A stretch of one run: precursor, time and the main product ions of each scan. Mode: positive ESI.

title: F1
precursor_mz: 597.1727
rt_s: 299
# mz	relative abundance %
323.0887	100
297.0737	57
297.1103	17
324.0937	16
298.0775	9
275.0930	6
341.0978	5
203.0298	3
299.0821	3

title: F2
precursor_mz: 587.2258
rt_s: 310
# mz	relative abundance %
297.1095	100
315.1200	33
298.1126	17
313.1034	7
131.0492	4
299.1224	4
316.1233	4
175.0749	3

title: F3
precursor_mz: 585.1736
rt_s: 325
# mz	relative abundance %
159.0435	100
311.0885	92
257.0824	77
229.0857	66
199.0743	66
191.0707	45
135.0432	35
161.0587	32
313.0494	31
277.1082	27
160.0474	24
315.0631	23
171.0802	23
197.0592	18

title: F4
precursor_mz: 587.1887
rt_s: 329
# mz	relative abundance %
299.0885	100
300.0924	18
297.0735	10
311.0887	8
301.0946	2

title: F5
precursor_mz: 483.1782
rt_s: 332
# mz	relative abundance %
253.0835	100
255.0989	97
254.0870	16
256.1024	11
271.0934	7
185.0959	6
213.0905	5
233.1170	4
154.0463	3
153.0693	3
187.1113	2
287.0587	2
155.0849	2

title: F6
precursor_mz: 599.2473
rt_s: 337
# mz	relative abundance %
252.0906	100
251.0830	27
154.0463	17
289.0747	17
215.1060	17
307.0848	12
253.0922	6
239.1010	6
230.0969	5
368.1451	5
231.1018	4
501.1581	4
367.1382	3
233.1165	3

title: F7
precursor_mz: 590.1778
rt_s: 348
# mz	relative abundance %
371.1044	100
257.0646	83
248.0596	19
372.1074	14
365.1081	12
362.0998	11
211.0751	11
380.1090	8
152.0304	7
266.0701	7
303.0535	6
275.0749	5
258.0673	5
285.0429	4

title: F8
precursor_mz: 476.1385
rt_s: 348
# mz	relative abundance %
251.0678	100
257.0647	28
211.0751	13
269.0778	11
152.0305	11
371.1043	10
248.0597	9
252.0713	8
303.0538	7
285.0436	6
161.0356	4
183.0796	4
153.0696	3
321.0648	2

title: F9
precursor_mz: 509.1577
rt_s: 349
# mz	relative abundance %
281.0784	100
251.0677	53
282.0830	17
272.0697	15
299.0888	12
252.0712	8
278.0698	7
255.0989	7
241.0848	6
269.0785	6
333.0641	5
287.0760	5
263.0657	4
176.0411	4

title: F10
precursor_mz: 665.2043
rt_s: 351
# mz	relative abundance %
416.1204	100
287.0755	97
278.0701	83
410.1241	33
429.1270	21
407.1151	20
417.1233	14
248.0519	13
300.0821	11
241.0857	11
420.1224	9
291.0784	8
288.0791	7
259.0962	7

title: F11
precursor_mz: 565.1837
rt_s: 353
# mz	relative abundance %
307.0941	100
304.1312	24
308.0975	21
131.0486	15
282.1482	13
281.0786	12
305.1342	7
285.1093	6
135.0799	4
325.1035	3
282.0820	2

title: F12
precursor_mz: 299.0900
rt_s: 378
# mz	relative abundance %
197.0446	100
266.0578	63
238.0626	62
299.0917	45
182.0198	39
210.0682	27
284.0689	21
164.0102	17
136.0135	13
181.0500	11
239.0667	10
131.0480	9
267.0623	8
200.0301	8

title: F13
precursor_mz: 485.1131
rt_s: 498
# mz	relative abundance %
485.1129	100
255.0991	11
256.1009	3

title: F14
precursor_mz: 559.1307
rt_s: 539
# mz	relative abundance %
559.1311	100
301.0582	3
357.0691	3
224.0631	2
223.0615	2
225.0580	2
287.0068	2
299.0649	2
226.0412	2
375.0759	1
286.0089	1
356.0681	1
285.0079	1
358.0690	1

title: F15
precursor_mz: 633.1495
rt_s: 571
# mz	relative abundance %
633.1496	100
357.0677	4
355.0721	4
223.0646	3
356.0685	3
301.0613	2
358.0705	2
287.0082	2
300.0649	2
373.0988	2
299.0641	2
285.0128	2
361.0231	2
224.0648	1

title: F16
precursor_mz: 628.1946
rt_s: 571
# mz	relative abundance %
355.0696	100
299.0609	52
223.0636	50
356.0715	37
285.0099	28
225.0444	23
371.1020	21
359.0277	20
357.0683	20
300.0605	18
281.0534	14
429.0898	13
360.0317	10
267.0004	9

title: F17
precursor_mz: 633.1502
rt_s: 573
# mz	relative abundance %
633.1498	100
357.0686	5
223.0633	3
300.0609	3
301.0585	2
356.0708	2
355.0725	2
299.0603	2
287.0064	2
285.0083	1
225.0450	1
224.0642	1
286.0105	1
373.0874	1

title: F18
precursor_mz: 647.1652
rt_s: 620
# mz	relative abundance %
647.1660	100
357.0648	10
237.0819	10
238.0805	5
239.0778	5
356.0714	5
299.0638	4
301.0574	4
284.8154	3
286.0053	3
355.0695	3
361.0309	2
224.0584	2
184.8894	2

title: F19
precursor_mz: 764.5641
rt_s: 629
# mz	relative abundance %
764.5645	100
284.8162	1

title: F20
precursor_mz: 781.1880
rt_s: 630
# mz	relative abundance %
781.1868	100
357.0685	5
355.0681	4
356.0692	3
299.0597	2
371.1002	2
223.0640	2
373.1029	2
300.0621	2
431.0854	2
301.0622	2
360.0330	1
359.0293	1
361.0298	1

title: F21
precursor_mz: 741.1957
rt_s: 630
# mz	relative abundance %
299.0619	100
359.0284	48
149.0443	33
239.0936	32
415.0365	30
167.0551	29
300.0625	25
281.0512	25
225.0420	24
344.9760	21
355.0689	20
262.2527	17
360.0293	17
429.0876	14

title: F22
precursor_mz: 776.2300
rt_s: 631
# mz	relative abundance %
355.0693	100
299.0623	42
359.0290	35
223.0621	33
356.0705	33
371.0998	32
285.0093	28
429.0890	24
357.0684	19
300.0612	15
297.0815	13
281.0516	13
225.0420	12
430.0886	12

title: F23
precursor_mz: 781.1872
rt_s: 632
# mz	relative abundance %
781.1877	100
357.0689	7
355.0713	7
299.0592	5
223.0647	4
356.0722	3
300.0671	3
358.0683	3
371.0985	2
301.0598	2
285.0099	2
359.0257	2
361.0301	2
373.0965	2

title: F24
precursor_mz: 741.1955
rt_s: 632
# mz	relative abundance %
299.0624	100
262.2527	93
359.0296	44
544.5067	35
149.0460	30
355.0705	28
281.0525	27
562.5164	25
239.0931	24
225.0429	23
360.0294	22
300.0644	22
167.0554	21
221.0841	16

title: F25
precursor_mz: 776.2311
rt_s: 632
# mz	relative abundance %
355.0712	100
356.0707	39
299.0620	39
359.0288	37
633.5082	36
223.0643	33
285.0085	26
371.1003	25
357.0682	25
429.0853	23
634.5063	17
281.0524	15
149.0428	10
225.0439	9

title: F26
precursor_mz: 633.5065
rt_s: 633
# mz	relative abundance %
633.5091	100
383.3122	16
355.2797	15
545.4584	12
523.4703	8
377.2628	7
284.8093	7
546.4568	7
405.3060	6
211.2043	6
356.2873	5

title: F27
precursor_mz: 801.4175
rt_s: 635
# mz	relative abundance %
633.5068	100
634.5099	46
635.5156	11
355.2815	7
523.4695	6
377.2646	5
545.4614	5
659.5239	5
405.2963	3
636.5153	3
383.3160	2
378.2728	2
524.4766	2

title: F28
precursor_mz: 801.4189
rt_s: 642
# mz	relative abundance %
633.5064	100
634.5079	42
635.5126	11
355.2859	6
523.4744	6
545.4557	6
377.2660	5
659.5222	5
405.2978	5
383.3217	3
660.5182	3
384.3230	2
406.3024	2
524.4723	2

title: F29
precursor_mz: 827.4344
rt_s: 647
# mz	relative abundance %
659.5232	100
660.5245	46
661.5327	12
355.2807	4
549.4896	3
685.5349	3
571.4653	3
409.3284	2

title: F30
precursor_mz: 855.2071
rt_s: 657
# mz	relative abundance %
855.2069	100
685.5388	14
355.0700	14
357.0682	12
356.0692	10
686.5421	7
299.0618	7
359.0293	6
371.1008	6
223.0637	5
361.0257	4
300.0614	4
373.1006	4
360.0285	4

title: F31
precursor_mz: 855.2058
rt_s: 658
# mz	relative abundance %
855.2057	100
685.5377	30
355.0710	20
357.0698	15
686.5419	13
356.0708	13
299.0612	9
359.0261	7
223.0638	6
372.1005	5
360.0301	5
429.0904	5
371.1024	4
285.0090	4

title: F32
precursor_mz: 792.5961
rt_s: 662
# mz	relative abundance %
792.5969	100
190.8994	1

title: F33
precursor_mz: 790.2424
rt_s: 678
# mz	relative abundance %
355.0700	100
237.0795	81
359.0292	46
299.0622	46
371.1002	35
238.0814	26
285.0069	26
356.0668	21
429.0864	21
430.0898	21
223.0632	20
360.0289	19
167.0564	16
300.0644	14

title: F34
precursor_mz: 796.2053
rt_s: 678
# mz	relative abundance %
796.2047	100
237.0801	13
238.0780	10
360.0310	9
357.0641	9
358.0669	8
299.0646	7
431.0893	7
301.0583	6
343.0148	6
239.0744	5
300.0763	5
355.0678	5
225.0544	5

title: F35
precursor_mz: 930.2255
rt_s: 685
# mz	relative abundance %
930.2222	100
355.0708	13
357.0661	8
356.0745	8
299.0611	4
361.0217	4
359.0385	4
223.0641	3
430.0886	3
371.1000	3
301.0583	3
374.0862	3
360.0293	3
373.1002	2

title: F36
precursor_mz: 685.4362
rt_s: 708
# mz	relative abundance %
685.4362	100
158.9647	1

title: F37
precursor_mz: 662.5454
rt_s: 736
# mz	relative abundance %
662.5416	100
383.3169	20
433.3278	20
523.4727	18
405.2990	16
411.3504	16
545.4556	11
524.4769	10
384.3205	8

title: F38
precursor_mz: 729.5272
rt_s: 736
# mz	relative abundance %
661.5388	100
662.5392	43
663.5471	14
523.4790	7
411.3430	6
383.3204	5
226.9550	5
433.3299	5
545.4490	4

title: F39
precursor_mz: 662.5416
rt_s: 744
# mz	relative abundance %
662.5431	100
383.3144	51
551.5079	31
405.3006	30
573.4868	22
95.0846	12

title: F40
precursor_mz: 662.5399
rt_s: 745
# mz	relative abundance %
662.5391	100
383.3152	45
405.2983	24
551.5029	19
239.2384	13
384.3224	11
552.5081	8
573.4885	8
95.0865	8
355.2832	7
406.2875	6
71.0505	6

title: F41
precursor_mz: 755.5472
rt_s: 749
# mz	relative abundance %
687.5544	100
688.5583	43
689.5580	11
577.5255	5
405.3011	5
431.3150	4

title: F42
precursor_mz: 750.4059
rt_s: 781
# mz	relative abundance %
709.3812	100
711.3815	46
710.3829	45
712.3790	17
226.9514	3
713.3765	2
750.3989	2

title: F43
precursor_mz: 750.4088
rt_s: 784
# mz	relative abundance %
709.3806	100
711.3822	46
710.3846	45
712.3837	17
713.3879	3
709.2855	3

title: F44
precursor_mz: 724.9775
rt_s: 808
# mz	relative abundance %
701.9625	100
703.9570	40
702.9628	13
681.9595	11
711.9589	10
602.0272	7
713.9531	6
704.9738	5
582.0113	5
724.9757	4
683.9425	4
391.9065	3
601.9256	3

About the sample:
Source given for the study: food metagenome
MS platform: maXis
Run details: extract: ethanol; method: C18 RP-UHPLC, Bruker maXis Impact Q-TOF, positive mode LC-MS/MS; material: food and beverage
Dataset: Global Foodomics dataset 3500
